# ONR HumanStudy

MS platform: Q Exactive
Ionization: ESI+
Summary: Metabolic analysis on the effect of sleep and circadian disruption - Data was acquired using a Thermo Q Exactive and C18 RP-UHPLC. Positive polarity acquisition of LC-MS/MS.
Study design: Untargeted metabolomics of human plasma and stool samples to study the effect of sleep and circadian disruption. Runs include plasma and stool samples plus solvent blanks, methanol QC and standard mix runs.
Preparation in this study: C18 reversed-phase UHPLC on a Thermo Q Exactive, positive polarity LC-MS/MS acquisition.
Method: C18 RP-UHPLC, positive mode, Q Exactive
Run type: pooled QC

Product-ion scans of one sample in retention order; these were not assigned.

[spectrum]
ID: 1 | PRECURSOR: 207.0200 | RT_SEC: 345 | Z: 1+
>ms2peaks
80.9482 ... 5%
84.9603 ... 16%
115.9640 ... 100%
116.0537 ... 5%
117.9606 ... 20%
133.9748 ... 37%
135.9716 ... 4%
143.9984 ... 7%
156.9920 ... 4%
165.1149 ... 11%
165.9924 ... 7%
166.0986 ... 4%
167.0805 ... 5%
184.0012 ... 23%

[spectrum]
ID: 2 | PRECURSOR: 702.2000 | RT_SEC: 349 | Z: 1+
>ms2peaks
73.0470 ... 43%
90.9775 ... 30%
91.0573 ... 100%
158.9661 ... 34%
167.0574 ... 40%
223.0674 ... 28%
225.0465 ... 29%
226.9540 ... 12%
285.0133 ... 28%
299.0606 ... 62%
355.0759 ... 64%
359.0338 ... 29%
360.0313 ... 10%
371.1074 ... 20%

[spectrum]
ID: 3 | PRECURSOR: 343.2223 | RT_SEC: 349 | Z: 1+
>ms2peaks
68.9123 ... 7%
76.9609 ... 5%
89.0598 ... 19%
90.9770 ... 14%
103.1043 ... 6%
107.9668 ... 96%
163.0758 ... 7%
254.1721 ... 7%
273.2514 ... 7%
299.1975 ... 18%
343.2224 ... 100%

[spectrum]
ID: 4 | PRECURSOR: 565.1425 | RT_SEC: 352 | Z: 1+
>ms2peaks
90.9766 ... 100%
120.9962 ... 3%
154.9440 ... 2%
158.9641 ... 42%
226.9516 ... 25%
237.0790 ... 26%
238.0840 ... 3%
311.2993 ... 8%
329.2420 ... 91%
330.2450 ... 25%
353.0989 ... 2%
397.2332 ... 6%
429.1666 ... 14%
430.1734 ... 3%

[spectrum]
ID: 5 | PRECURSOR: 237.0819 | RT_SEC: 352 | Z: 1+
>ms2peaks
55.8914 ... 3%
62.9823 ... 5%
90.9765 ... 32%
96.9972 ... 5%
109.1027 ... 4%
191.0088 ... 4%
223.0661 ... 21%
224.0663 ... 5%
237.0788 ... 100%

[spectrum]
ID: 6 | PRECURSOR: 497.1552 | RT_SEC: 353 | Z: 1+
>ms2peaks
57.0706 ... 2%
90.9766 ... 100%
107.9677 ... 2%
158.9641 ... 58%
226.9514 ... 48%
294.9431 ... 3%
329.2461 ... 6%

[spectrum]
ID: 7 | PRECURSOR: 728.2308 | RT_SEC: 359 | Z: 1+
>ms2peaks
73.0473 ... 19%
89.0605 ... 10%
91.0571 ... 100%
167.0574 ... 13%
225.0457 ... 15%
237.0787 ... 49%
249.0818 ... 25%
252.8779 ... 10%
285.0135 ... 42%
299.0610 ... 47%
355.0692 ... 60%
359.0346 ... 33%
360.0331 ... 10%
429.0926 ... 12%

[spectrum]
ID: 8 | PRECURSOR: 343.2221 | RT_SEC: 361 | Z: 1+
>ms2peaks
51.9479 ... 4%
80.9484 ... 9%
86.0656 ... 6%
89.0601 ... 12%
90.9774 ... 34%
107.9666 ... 46%
133.0872 ... 10%
285.3018 ... 6%
299.1989 ... 11%
343.2219 ... 100%

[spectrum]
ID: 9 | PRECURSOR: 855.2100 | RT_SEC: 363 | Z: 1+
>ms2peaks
73.0469 ... 29%
91.0573 ... 100%
93.0542 ... 20%
167.0553 ... 19%
287.0063 ... 26%
299.0599 ... 20%
301.0638 ... 26%
355.0691 ... 22%
356.0712 ... 18%
357.0676 ... 41%
358.0680 ... 26%
359.0729 ... 18%
361.0258 ... 20%
855.1984 ... 21%

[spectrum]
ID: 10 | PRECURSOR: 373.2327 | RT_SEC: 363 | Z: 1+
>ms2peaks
90.9766 ... 100%
99.0687 ... 2%
158.9656 ... 12%
194.0746 ... 2%
219.7845 ... 2%
236.1333 ... 3%
268.3050 ... 3%
283.1384 ... 2%
327.2262 ... 70%
328.2355 ... 15%
329.2484 ... 3%
373.2375 ... 21%

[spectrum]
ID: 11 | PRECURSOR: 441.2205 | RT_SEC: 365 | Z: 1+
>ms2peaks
55.9844 ... 3%
59.0610 ... 5%
73.0294 ... 4%
89.0604 ... 5%
90.9765 ... 100%
131.0596 ... 4%
158.9654 ... 16%
260.8896 ... 4%
327.2255 ... 74%
328.2319 ... 8%
373.2325 ... 68%
374.2409 ... 16%

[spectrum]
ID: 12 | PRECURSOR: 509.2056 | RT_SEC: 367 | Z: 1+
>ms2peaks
89.0602 ... 8%
90.9765 ... 100%
151.9838 ... 5%
158.9650 ... 7%
226.9537 ... 6%
255.0342 ... 5%
282.2810 ... 5%
291.1820 ... 5%
327.2255 ... 72%
328.2355 ... 23%
343.2257 ... 5%
373.2319 ... 51%
374.2393 ... 11%
414.3308 ... 6%

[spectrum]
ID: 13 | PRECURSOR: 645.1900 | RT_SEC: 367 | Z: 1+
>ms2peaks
85.0156 ... 4%
90.9765 ... 41%
158.9651 ... 9%
237.0789 ... 100%
238.0831 ... 26%
239.0783 ... 6%
327.2314 ... 25%
373.2321 ... 42%
374.2412 ... 17%
378.2737 ... 5%
403.3680 ... 4%

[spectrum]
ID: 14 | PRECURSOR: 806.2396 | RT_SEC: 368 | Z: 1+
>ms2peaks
91.0578 ... 13%
167.0575 ... 3%
237.0788 ... 100%
238.0833 ... 15%
239.0774 ... 4%
239.0992 ... 3%
281.0538 ... 3%
299.0320 ... 3%
299.0652 ... 16%
355.0760 ... 14%
359.0323 ... 5%
429.0944 ... 3%
447.3481 ... 3%
558.3346 ... 3%

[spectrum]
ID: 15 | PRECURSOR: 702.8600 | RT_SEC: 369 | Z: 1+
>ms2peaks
61.8851 ... 3%
90.9765 ... 92%
91.0575 ... 4%
130.8690 ... 4%
158.9639 ... 89%
170.9866 ... 3%
186.8290 ... 3%
226.9511 ... 100%
294.9438 ... 21%
362.9328 ... 8%
425.2781 ... 4%

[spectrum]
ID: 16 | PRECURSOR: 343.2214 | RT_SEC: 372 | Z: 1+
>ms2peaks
52.9961 ... 3%
57.9980 ... 4%
90.9722 ... 5%
90.9773 ... 26%
107.9668 ... 38%
173.9754 ... 4%
215.7810 ... 5%
225.8802 ... 4%
299.1993 ... 20%
327.2039 ... 8%
343.2213 ... 100%

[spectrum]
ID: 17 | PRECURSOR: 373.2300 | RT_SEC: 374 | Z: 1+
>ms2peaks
64.9781 ... 3%
90.9765 ... 100%
158.9659 ... 10%
198.9941 ... 2%
238.9084 ... 3%
327.2265 ... 65%
328.1963 ... 3%
328.2294 ... 18%
350.9541 ... 2%

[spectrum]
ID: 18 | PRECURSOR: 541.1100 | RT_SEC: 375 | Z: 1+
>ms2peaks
73.0470 ... 17%
91.0572 ... 31%
93.0550 ... 11%
149.0447 ... 14%
167.0552 ... 40%
168.0578 ... 18%
169.0544 ... 39%
299.0601 ... 24%
300.0605 ... 29%
301.0580 ... 100%
302.0588 ... 61%
303.0556 ... 57%
304.0562 ... 15%
419.0315 ... 16%

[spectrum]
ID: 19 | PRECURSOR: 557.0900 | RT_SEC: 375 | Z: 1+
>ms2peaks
80.9486 ... 26%
90.9765 ... 43%
148.9838 ... 6%
158.9654 ... 15%
177.8229 ... 7%
199.0490 ... 6%
216.9241 ... 11%
217.0835 ... 24%
226.9538 ... 13%
255.0600 ... 23%
485.3005 ... 72%
486.3132 ... 14%
514.6536 ... 8%
557.0941 ... 100%

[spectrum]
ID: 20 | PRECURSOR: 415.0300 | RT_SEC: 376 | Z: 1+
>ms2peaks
73.0476 ... 29%
80.9484 ... 4%
90.9765 ... 43%
91.0572 ... 100%
92.0574 ... 4%
114.0743 ... 6%
158.9655 ... 5%
327.2258 ... 28%
328.2336 ... 11%
344.9758 ... 59%
345.9818 ... 17%
346.9826 ... 5%
373.2392 ... 12%
415.0348 ... 29%

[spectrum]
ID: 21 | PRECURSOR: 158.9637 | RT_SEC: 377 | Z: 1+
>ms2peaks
64.9776 ... 26%
86.0963 ... 3%
90.9765 ... 100%
112.1120 ... 4%

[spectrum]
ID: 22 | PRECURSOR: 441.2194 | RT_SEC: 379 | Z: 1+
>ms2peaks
59.0611 ... 15%
69.0385 ... 3%
90.9765 ... 100%
121.0664 ... 4%
158.9657 ... 18%
185.8786 ... 4%
226.9520 ... 4%
327.2264 ... 88%
328.2350 ... 21%
373.2321 ... 61%
374.2431 ... 15%

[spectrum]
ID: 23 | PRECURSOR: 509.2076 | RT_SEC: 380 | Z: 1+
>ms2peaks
53.9033 ... 4%
70.0972 ... 4%
73.0290 ... 7%
90.9765 ... 100%
135.9416 ... 4%
158.9660 ... 19%
254.2489 ... 5%
327.2266 ... 87%
328.2343 ... 17%
365.0486 ... 5%
373.2320 ... 73%
374.2425 ... 24%

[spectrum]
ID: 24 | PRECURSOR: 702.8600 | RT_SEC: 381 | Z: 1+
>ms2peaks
90.9765 ... 85%
91.0581 ... 14%
158.9638 ... 83%
159.9675 ... 3%
217.0905 ... 3%
226.9511 ... 100%
227.9577 ... 4%
261.2140 ... 4%
285.0133 ... 4%
294.9431 ... 12%
304.1767 ... 3%
357.0707 ... 3%
477.7773 ... 4%
527.1577 ... 3%

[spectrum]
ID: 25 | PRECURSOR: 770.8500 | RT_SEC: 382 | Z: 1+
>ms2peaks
77.9978 ... 5%
80.9702 ... 5%
90.9763 ... 78%
102.8980 ... 5%
158.9641 ... 65%
226.9510 ... 100%
294.9408 ... 13%
392.4526 ... 7%
442.9953 ... 6%
455.2884 ... 6%

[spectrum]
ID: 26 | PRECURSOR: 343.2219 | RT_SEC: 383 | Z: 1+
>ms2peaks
89.0601 ... 10%
90.9775 ... 20%
107.9676 ... 22%
133.0864 ... 7%
226.0737 ... 5%
237.0353 ... 5%
299.1997 ... 23%
343.2220 ... 100%

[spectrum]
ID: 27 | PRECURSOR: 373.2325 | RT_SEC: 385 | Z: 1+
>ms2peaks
90.9765 ... 100%
158.9649 ... 4%
181.8839 ... 2%
183.8704 ... 3%
230.8917 ... 2%
327.2260 ... 82%
328.2301 ... 19%
333.7073 ... 2%

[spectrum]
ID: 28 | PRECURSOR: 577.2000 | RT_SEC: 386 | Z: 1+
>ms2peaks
56.9597 ... 5%
90.9766 ... 93%
95.0394 ... 6%
113.9190 ... 6%
144.1668 ... 7%
205.9463 ... 6%
226.9536 ... 9%
276.1599 ... 7%
322.6730 ... 7%
327.2256 ... 100%
328.2349 ... 27%
373.2325 ... 91%
374.2408 ... 27%
464.2928 ... 7%

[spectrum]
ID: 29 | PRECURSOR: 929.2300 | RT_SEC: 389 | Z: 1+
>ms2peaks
73.0470 ... 24%
91.0572 ... 100%
93.0542 ... 16%
167.0551 ... 23%
285.0130 ... 19%
287.0058 ... 22%
299.0659 ... 17%
300.0600 ... 16%
301.0580 ... 19%
355.0686 ... 23%
356.0702 ... 29%
357.0682 ... 41%
358.0679 ... 28%
361.0332 ... 27%

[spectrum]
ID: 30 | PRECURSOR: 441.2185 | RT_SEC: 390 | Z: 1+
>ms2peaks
52.8941 ... 3%
59.0610 ... 5%
73.0290 ... 4%
90.9765 ... 100%
141.1471 ... 3%
158.9643 ... 8%
202.0736 ... 3%
271.1577 ... 7%
327.2254 ... 78%
328.2337 ... 14%
373.2321 ... 75%
374.2412 ... 19%

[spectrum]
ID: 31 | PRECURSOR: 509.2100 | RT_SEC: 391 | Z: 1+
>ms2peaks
53.0268 ... 3%
57.0703 ... 4%
90.9765 ... 85%
91.9999 ... 4%
100.0056 ... 4%
158.9650 ... 8%
282.2819 ... 4%
327.2259 ... 83%
328.2345 ... 19%
358.0327 ... 4%
373.2321 ... 100%
374.2411 ... 18%
412.2899 ... 5%

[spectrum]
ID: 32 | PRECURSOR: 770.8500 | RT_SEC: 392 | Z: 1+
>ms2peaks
90.9765 ... 58%
141.0255 ... 3%
158.9639 ... 48%
226.9511 ... 100%
227.9563 ... 4%
294.9406 ... 5%
311.1680 ... 3%
312.8730 ... 4%
314.3064 ... 4%
330.2811 ... 3%
362.9304 ... 5%
453.1411 ... 3%
457.0568 ... 3%
483.7388 ... 3%

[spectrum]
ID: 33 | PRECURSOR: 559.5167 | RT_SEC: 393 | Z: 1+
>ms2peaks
65.9168 ... 6%
90.9771 ... 11%
255.0619 ... 6%
336.9043 ... 6%
387.7375 ... 6%
559.5165 ... 100%

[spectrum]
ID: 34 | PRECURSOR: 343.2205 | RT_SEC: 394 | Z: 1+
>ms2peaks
74.0972 ... 4%
90.9773 ... 16%
107.9613 ... 4%
107.9678 ... 24%
133.0869 ... 4%
299.1999 ... 18%
343.2217 ... 100%

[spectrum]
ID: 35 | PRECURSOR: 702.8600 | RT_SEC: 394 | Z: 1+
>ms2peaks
90.9765 ... 63%
91.0579 ... 5%
99.9449 ... 2%
158.9639 ... 61%
226.9309 ... 4%
226.9512 ... 100%
294.9423 ... 11%
362.9285 ... 6%
442.8248 ... 3%

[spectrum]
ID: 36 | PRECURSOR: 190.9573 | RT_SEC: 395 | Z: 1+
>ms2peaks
108.9041 ... 100%
123.9655 ... 2%
149.0839 ... 3%
149.9306 ... 60%
167.9412 ... 14%
190.9588 ... 2%

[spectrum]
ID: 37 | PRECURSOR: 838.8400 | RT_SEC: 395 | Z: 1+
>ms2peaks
51.9783 ... 3%
52.0113 ... 3%
73.0288 ... 15%
90.9764 ... 64%
113.9891 ... 4%
158.9637 ... 54%
176.9470 ... 5%
226.9512 ... 100%
227.9591 ... 8%
294.9429 ... 9%
362.9304 ... 8%
660.6201 ... 5%

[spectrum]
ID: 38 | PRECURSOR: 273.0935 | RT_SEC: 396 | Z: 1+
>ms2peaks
58.0479 ... 1%
62.9820 ... 1%
67.0475 ... 1%
88.0762 ... 1%
90.9771 ... 1%
107.8708 ... 1%
150.1044 ... 4%
152.1946 ... 1%
202.9897 ... 1%
233.0794 ... 3%
273.0935 ... 100%

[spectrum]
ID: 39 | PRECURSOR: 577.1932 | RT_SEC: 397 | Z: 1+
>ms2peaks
90.9765 ... 94%
101.9656 ... 5%
157.2056 ... 6%
158.9662 ... 9%
163.9618 ... 7%
273.6940 ... 6%
304.2521 ... 7%
327.2256 ... 100%
328.2342 ... 35%
373.2321 ... 97%
374.2384 ... 17%
443.1549 ... 7%

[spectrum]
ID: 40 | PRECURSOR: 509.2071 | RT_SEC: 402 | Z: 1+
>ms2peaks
57.0704 ... 4%
73.0289 ... 6%
80.8857 ... 4%
85.8940 ... 4%
90.9765 ... 97%
158.9647 ... 16%
172.1955 ... 4%
188.7924 ... 5%
327.2257 ... 100%
328.2359 ... 22%
373.2317 ... 86%
374.2430 ... 26%
469.3810 ... 7%
488.2094 ... 5%

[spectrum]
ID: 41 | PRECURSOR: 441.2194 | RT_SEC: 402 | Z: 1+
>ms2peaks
59.0610 ... 7%
73.0289 ... 5%
89.0605 ... 4%
90.9764 ... 100%
158.9655 ... 13%
165.0932 ... 5%
183.9288 ... 4%
327.2254 ... 84%
328.2349 ... 17%
373.2317 ... 61%
374.2416 ... 17%
425.1111 ... 4%

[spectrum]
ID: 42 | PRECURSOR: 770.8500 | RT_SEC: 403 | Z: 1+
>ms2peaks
54.0388 ... 2%
90.9765 ... 79%
158.9639 ... 82%
226.9511 ... 100%
265.3022 ... 3%
266.1816 ... 4%
294.9429 ... 19%
362.9320 ... 12%

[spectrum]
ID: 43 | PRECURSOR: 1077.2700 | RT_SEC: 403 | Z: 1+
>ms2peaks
73.0469 ... 31%
91.0572 ... 100%
167.0551 ... 22%
285.0134 ... 21%
286.0093 ... 21%
287.0063 ... 19%
299.0594 ... 25%
300.0607 ... 24%
301.0573 ... 27%
355.0696 ... 25%
356.0698 ... 25%
357.0680 ... 37%
358.0678 ... 18%
361.0269 ... 29%

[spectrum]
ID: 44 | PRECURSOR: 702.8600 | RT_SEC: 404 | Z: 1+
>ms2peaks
90.9765 ... 80%
158.9638 ... 70%
226.9310 ... 5%
226.9511 ... 100%
294.9427 ... 8%
362.9324 ... 8%
393.3979 ... 2%

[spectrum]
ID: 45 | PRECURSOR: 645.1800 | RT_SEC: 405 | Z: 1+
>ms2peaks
61.8969 ... 5%
90.9764 ... 78%
158.9656 ... 9%
312.9464 ... 6%
327.2256 ... 91%
328.2336 ... 10%
373.2318 ... 100%
374.2413 ... 15%
441.2232 ... 10%

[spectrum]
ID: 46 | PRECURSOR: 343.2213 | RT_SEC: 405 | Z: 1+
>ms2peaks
90.9773 ... 27%
107.9670 ... 11%
133.0870 ... 7%
299.1981 ... 10%
343.2213 ... 100%

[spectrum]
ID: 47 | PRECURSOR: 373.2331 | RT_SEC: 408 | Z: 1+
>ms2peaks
65.0196 ... 2%
90.9765 ... 100%
140.1547 ... 2%
158.9653 ... 4%
170.9659 ... 3%
192.9316 ... 2%
217.0723 ... 2%
293.0875 ... 2%
327.2263 ... 82%
328.2361 ... 15%
339.2568 ... 2%
373.2353 ... 23%

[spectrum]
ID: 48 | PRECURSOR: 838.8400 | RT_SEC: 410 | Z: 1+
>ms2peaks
73.0292 ... 5%
90.9774 ... 68%
158.9639 ... 70%
168.1526 ... 3%
216.2188 ... 4%
226.9513 ... 100%
294.9392 ... 10%
362.9319 ... 16%
430.9165 ... 4%
451.5443 ... 5%
457.1446 ... 4%
638.8135 ... 5%
736.5902 ... 5%

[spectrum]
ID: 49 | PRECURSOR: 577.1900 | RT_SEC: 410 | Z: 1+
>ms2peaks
71.0998 ... 5%
90.9765 ... 84%
91.0577 ... 6%
95.8601 ... 4%
141.9531 ... 5%
158.9662 ... 18%
201.8915 ... 5%
239.0979 ... 8%
327.2267 ... 68%
328.2347 ... 20%
373.2334 ... 100%
374.2422 ... 19%
441.2261 ... 11%
524.7364 ... 6%

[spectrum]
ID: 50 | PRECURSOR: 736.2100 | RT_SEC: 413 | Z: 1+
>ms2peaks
90.9770 ... 15%
158.9652 ... 9%
226.9531 ... 10%
237.0790 ... 78%
238.0837 ... 57%
239.0802 ... 100%
240.0811 ... 51%
241.0787 ... 23%
242.0782 ... 7%
511.0420 ... 4%

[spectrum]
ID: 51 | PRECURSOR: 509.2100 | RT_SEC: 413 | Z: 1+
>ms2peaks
90.9765 ... 100%
112.9540 ... 5%
158.9660 ... 7%
188.8629 ... 5%
208.9324 ... 6%
253.2672 ... 8%
254.2502 ... 11%
277.0473 ... 5%
279.7524 ... 5%
282.2831 ... 28%
327.2258 ... 95%
328.2356 ... 25%
373.2326 ... 92%
374.2423 ... 34%

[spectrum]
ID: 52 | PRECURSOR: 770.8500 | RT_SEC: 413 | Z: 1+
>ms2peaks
59.0607 ... 30%
60.0563 ... 9%
90.9765 ... 66%
158.9638 ... 72%
226.9512 ... 100%
270.1129 ... 2%
294.9428 ... 13%
355.1022 ... 2%
362.9323 ... 11%
446.7753 ... 3%

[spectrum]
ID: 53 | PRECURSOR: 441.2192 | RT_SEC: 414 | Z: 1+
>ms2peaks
51.9370 ... 3%
59.0611 ... 22%
67.0631 ... 4%
73.0286 ... 4%
90.9765 ... 100%
121.0657 ... 6%
158.9653 ... 8%
306.3672 ... 4%
327.2264 ... 83%
328.2352 ... 20%
373.2329 ... 78%
374.2416 ... 22%
430.8073 ... 4%

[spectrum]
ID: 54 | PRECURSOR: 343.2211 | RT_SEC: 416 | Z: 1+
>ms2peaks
71.9503 ... 3%
89.0599 ... 5%
90.9773 ... 22%
107.9676 ... 13%
133.0869 ... 4%
299.1991 ... 16%
327.2045 ... 4%
343.2213 ... 100%

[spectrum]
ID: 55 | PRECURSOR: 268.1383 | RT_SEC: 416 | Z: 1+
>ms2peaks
69.0706 ... 2%
73.0285 ... 29%
89.0604 ... 5%
90.9765 ... 100%
98.9850 ... 3%
132.9886 ... 3%
133.0874 ... 3%
158.9638 ... 31%
195.1225 ... 8%
223.1210 ... 3%

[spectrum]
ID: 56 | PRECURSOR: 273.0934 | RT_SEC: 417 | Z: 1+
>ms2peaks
52.0634 ... 1%
114.9274 ... 1%
133.8567 ... 1%
150.1024 ... 4%
164.1752 ... 1%
203.1448 ... 1%
233.0790 ... 1%
256.2680 ... 1%
273.0935 ... 100%

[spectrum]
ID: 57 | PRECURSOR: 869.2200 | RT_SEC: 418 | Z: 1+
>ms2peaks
73.0471 ... 27%
91.0572 ... 100%
93.0542 ... 20%
167.0577 ... 25%
226.9510 ... 26%
237.0790 ... 44%
238.0800 ... 31%
239.0806 ... 28%
287.0058 ... 30%
301.0580 ... 37%
356.0716 ... 27%
357.0671 ... 42%
358.0677 ... 27%
361.0260 ... 22%

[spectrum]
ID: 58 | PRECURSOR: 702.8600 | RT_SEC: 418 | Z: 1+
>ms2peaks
90.9765 ... 62%
158.9638 ... 70%
226.9310 ... 5%
226.9511 ... 100%
227.9576 ... 6%
237.0809 ... 2%
294.9381 ... 11%
362.9324 ... 8%

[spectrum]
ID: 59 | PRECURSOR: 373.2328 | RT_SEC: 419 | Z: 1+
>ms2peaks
90.9765 ... 100%
91.9292 ... 3%
238.9082 ... 3%
311.1570 ... 3%
327.2258 ... 77%
328.2346 ... 13%
373.2344 ... 19%

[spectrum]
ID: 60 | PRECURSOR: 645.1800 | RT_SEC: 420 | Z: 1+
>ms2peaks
61.9670 ... 7%
80.0417 ... 6%
90.9764 ... 66%
158.1866 ... 7%
163.9892 ... 6%
199.8362 ... 6%
321.3314 ... 8%
327.2257 ... 84%
328.2344 ... 25%
343.2283 ... 8%
373.2326 ... 100%
374.2412 ... 26%
384.0754 ... 8%
441.2255 ... 10%

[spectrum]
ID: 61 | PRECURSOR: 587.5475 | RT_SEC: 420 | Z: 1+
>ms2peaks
67.0983 ... 4%
79.0419 ... 4%
80.9482 ... 8%
90.9773 ... 7%
139.8953 ... 4%
198.9684 ... 5%
254.8373 ... 4%
315.1944 ... 17%
587.5479 ... 100%

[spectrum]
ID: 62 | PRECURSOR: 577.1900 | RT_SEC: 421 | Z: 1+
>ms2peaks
73.0294 ... 5%
90.9764 ... 79%
99.9850 ... 6%
115.9823 ... 6%
158.9651 ... 9%
165.0036 ... 6%
327.2260 ... 90%
328.2343 ... 23%
373.2325 ... 100%
374.2427 ... 22%

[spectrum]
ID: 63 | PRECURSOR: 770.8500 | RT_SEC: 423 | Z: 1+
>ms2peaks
90.9765 ... 56%
158.9639 ... 63%
226.9511 ... 100%
227.9570 ... 3%
294.9429 ... 11%
362.9320 ... 12%
414.4497 ... 2%
612.3976 ... 2%
693.7874 ... 2%
724.2711 ... 2%
729.3660 ... 2%

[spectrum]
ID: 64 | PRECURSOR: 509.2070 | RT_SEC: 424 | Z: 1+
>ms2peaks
90.9765 ... 100%
158.9650 ... 7%
222.7919 ... 5%
327.2262 ... 99%
328.2347 ... 24%
373.2317 ... 89%
374.2417 ... 29%

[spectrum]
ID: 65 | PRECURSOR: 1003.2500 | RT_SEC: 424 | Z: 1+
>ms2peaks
73.0476 ... 27%
91.0572 ... 100%
93.0550 ... 15%
167.0554 ... 23%
285.0084 ... 20%
287.0114 ... 18%
299.0598 ... 24%
301.0581 ... 19%
355.0677 ... 20%
356.0712 ... 22%
357.0672 ... 36%
358.0688 ... 18%
359.0338 ... 14%
361.0264 ... 18%

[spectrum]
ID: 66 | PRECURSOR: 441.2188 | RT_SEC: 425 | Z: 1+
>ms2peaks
59.0610 ... 7%
67.9271 ... 4%
90.9765 ... 100%
101.8983 ... 4%
123.1107 ... 4%
158.9658 ... 17%
327.2261 ... 91%
328.2354 ... 19%
373.2328 ... 58%
374.2415 ... 19%

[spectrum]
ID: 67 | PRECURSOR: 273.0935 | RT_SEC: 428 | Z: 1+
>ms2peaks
57.9585 ... 1%
63.0228 ... 1%
90.9771 ... 1%
102.0925 ... 1%
121.0660 ... 1%
150.1030 ... 4%
233.0777 ... 2%
273.0937 ... 100%

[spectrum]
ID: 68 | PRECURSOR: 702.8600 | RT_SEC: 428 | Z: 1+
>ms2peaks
90.9765 ... 77%
158.9638 ... 75%
226.9308 ... 5%
226.9511 ... 100%
294.9377 ... 10%
362.9266 ... 9%

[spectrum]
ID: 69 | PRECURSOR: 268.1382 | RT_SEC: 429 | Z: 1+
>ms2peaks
64.9781 ... 2%
73.0285 ... 32%
89.0597 ... 5%
90.9765 ... 100%
98.9851 ... 4%
132.9872 ... 3%
133.0873 ... 3%
158.9638 ... 31%
195.1226 ... 7%
223.1209 ... 2%

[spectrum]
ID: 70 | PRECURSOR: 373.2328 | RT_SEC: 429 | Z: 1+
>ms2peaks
90.9765 ... 100%
158.9650 ... 4%
164.9138 ... 2%
278.7380 ... 2%
327.2256 ... 84%
328.2292 ... 23%
373.2354 ... 24%

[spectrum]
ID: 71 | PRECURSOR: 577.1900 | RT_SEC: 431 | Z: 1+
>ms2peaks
51.9854 ... 4%
90.9764 ... 80%
158.9658 ... 9%
209.0414 ... 5%
327.2255 ... 86%
328.2343 ... 21%
339.8548 ... 6%
373.2320 ... 100%
374.2415 ... 23%

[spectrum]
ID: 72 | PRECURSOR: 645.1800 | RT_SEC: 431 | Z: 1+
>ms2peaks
90.9766 ... 64%
103.0762 ... 6%
109.9672 ... 5%
110.8788 ... 6%
118.8980 ... 6%
226.9538 ... 8%
327.2259 ... 83%
373.2324 ... 100%
374.2426 ... 13%
477.4041 ... 7%

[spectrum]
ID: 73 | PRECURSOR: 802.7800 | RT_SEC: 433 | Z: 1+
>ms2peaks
82.0663 ... 6%
90.9765 ... 100%
158.9639 ... 67%
160.2076 ... 7%
178.0189 ... 7%
226.9510 ... 91%
294.9411 ... 9%
307.1681 ... 7%
310.7274 ... 7%
469.8460 ... 7%
751.0262 ... 7%

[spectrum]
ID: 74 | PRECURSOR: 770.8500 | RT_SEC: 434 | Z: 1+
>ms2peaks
90.9765 ... 71%
158.9638 ... 77%
226.9306 ... 5%
226.9511 ... 100%
227.9563 ... 2%
294.9372 ... 14%
362.9259 ... 14%
430.9196 ... 2%

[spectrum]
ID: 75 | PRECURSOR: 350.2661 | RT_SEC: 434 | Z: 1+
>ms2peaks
56.0687 ... 4%
64.9785 ... 4%
90.9770 ... 6%
106.0176 ... 4%
283.0923 ... 7%
304.2601 ... 74%
305.2659 ... 15%
309.6759 ... 5%
311.1275 ... 10%
311.1988 ... 5%
350.2657 ... 100%

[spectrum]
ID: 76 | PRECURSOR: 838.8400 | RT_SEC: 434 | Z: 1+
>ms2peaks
73.0291 ... 4%
90.9765 ... 54%
142.0768 ... 2%
158.9638 ... 60%
226.9307 ... 4%
226.9512 ... 100%
294.9430 ... 11%
362.9331 ... 11%
430.9165 ... 3%

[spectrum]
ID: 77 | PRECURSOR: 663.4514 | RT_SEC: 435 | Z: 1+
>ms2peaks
57.0703 ... 23%
73.0293 ... 15%
255.0611 ... 14%
327.0812 ... 12%
383.1405 ... 37%
384.1501 ... 7%
439.2032 ... 71%
440.2165 ... 18%
495.2655 ... 100%
496.2690 ... 36%
551.3292 ... 41%
552.3420 ... 14%
607.4033 ... 19%
608.4063 ... 7%

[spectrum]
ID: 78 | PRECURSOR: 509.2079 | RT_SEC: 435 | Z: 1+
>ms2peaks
52.9583 ... 3%
80.8811 ... 4%
90.9765 ... 100%
133.1289 ... 5%
158.9658 ... 6%
255.7513 ... 5%
327.2257 ... 91%
328.2350 ... 24%
373.2316 ... 82%
374.2411 ... 22%
436.9180 ... 5%

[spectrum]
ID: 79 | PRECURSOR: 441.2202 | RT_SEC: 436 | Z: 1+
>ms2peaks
59.0610 ... 13%
63.9068 ... 3%
89.0833 ... 4%
90.9765 ... 100%
158.9659 ... 16%
240.1645 ... 4%
327.2266 ... 79%
328.2298 ... 27%
373.2327 ... 73%
374.2405 ... 14%

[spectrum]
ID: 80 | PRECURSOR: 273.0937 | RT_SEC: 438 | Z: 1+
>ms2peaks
102.0921 ... 1%
150.1024 ... 5%
151.1073 ... 1%
232.1566 ... 1%
233.0790 ... 4%
273.0937 ... 100%

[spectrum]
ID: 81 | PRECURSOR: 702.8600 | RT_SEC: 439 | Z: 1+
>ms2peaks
90.9765 ... 76%
158.9638 ... 71%
226.9311 ... 6%
226.9511 ... 100%
227.9561 ... 3%
294.9380 ... 13%
362.9317 ... 6%

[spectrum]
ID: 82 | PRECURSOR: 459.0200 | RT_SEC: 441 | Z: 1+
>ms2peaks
90.9773 ... 29%
120.9881 ... 6%
158.9661 ... 5%
167.1085 ... 5%
189.0509 ... 10%
255.0577 ... 100%
256.0634 ... 9%
323.0493 ... 9%

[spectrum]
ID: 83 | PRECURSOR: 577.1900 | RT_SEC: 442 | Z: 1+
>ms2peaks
73.0290 ... 6%
90.9764 ... 67%
92.0471 ... 6%
141.1520 ... 6%
158.9660 ... 7%
217.0387 ... 5%
226.9525 ... 12%
327.2262 ... 100%
328.2344 ... 20%
373.2317 ... 98%
374.2423 ... 34%
442.2422 ... 6%
514.4431 ... 6%

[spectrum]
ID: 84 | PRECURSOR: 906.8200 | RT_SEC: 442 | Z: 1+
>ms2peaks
90.9765 ... 65%
158.9642 ... 47%
226.9513 ... 100%
294.9414 ... 7%
362.9301 ... 8%
430.9161 ... 6%
493.5770 ... 3%
511.2518 ... 3%
710.1172 ... 3%

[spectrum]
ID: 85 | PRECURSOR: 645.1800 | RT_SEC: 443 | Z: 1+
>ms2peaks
59.9554 ... 5%
79.0622 ... 5%
90.9765 ... 64%
155.0461 ... 6%
184.8943 ... 5%
218.2153 ... 6%
226.9538 ... 8%
327.2267 ... 77%
328.2348 ... 19%
373.2318 ... 100%
374.2398 ... 21%
441.2284 ... 10%
616.2717 ... 6%

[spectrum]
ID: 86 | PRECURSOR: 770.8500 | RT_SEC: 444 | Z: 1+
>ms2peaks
90.9765 ... 54%
158.9639 ... 54%
226.9308 ... 5%
226.9511 ... 100%
294.9383 ... 15%
362.9312 ... 9%
430.9206 ... 3%

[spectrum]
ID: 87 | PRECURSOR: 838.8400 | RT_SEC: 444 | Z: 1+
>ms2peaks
90.9775 ... 53%
158.9639 ... 66%
226.9511 ... 100%
272.1011 ... 2%
294.9429 ... 14%
362.9320 ... 14%
430.9172 ... 7%
713.9561 ... 3%
735.4042 ... 3%

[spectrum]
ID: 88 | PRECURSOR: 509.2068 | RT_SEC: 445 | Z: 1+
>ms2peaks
69.9070 ... 4%
90.9764 ... 82%
158.9659 ... 6%
271.7430 ... 5%
327.2261 ... 100%
328.2362 ... 21%
373.2325 ... 83%
374.2404 ... 17%

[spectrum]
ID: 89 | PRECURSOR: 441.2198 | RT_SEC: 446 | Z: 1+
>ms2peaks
59.0611 ... 21%
90.9764 ... 100%
121.0663 ... 5%
158.9655 ... 7%
199.8743 ... 4%
271.1600 ... 4%
286.3120 ... 5%
327.2260 ... 72%
328.2349 ... 19%
355.2641 ... 7%
373.2326 ... 68%
374.2405 ... 15%

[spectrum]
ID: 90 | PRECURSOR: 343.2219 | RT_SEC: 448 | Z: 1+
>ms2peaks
73.8998 ... 5%
89.0604 ... 6%
90.9723 ... 5%
90.9773 ... 29%
91.0796 ... 6%
103.0398 ... 4%
107.9676 ... 18%
125.1546 ... 4%
136.9629 ... 5%
150.0808 ... 5%
241.0720 ... 6%
257.9601 ... 4%
299.2000 ... 26%
343.2213 ... 100%

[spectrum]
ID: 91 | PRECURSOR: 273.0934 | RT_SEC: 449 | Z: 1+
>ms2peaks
90.9769 ... 1%
106.0869 ... 1%
150.1045 ... 3%
153.1663 ... 1%
223.9315 ... 1%
233.0775 ... 1%
273.0937 ... 100%
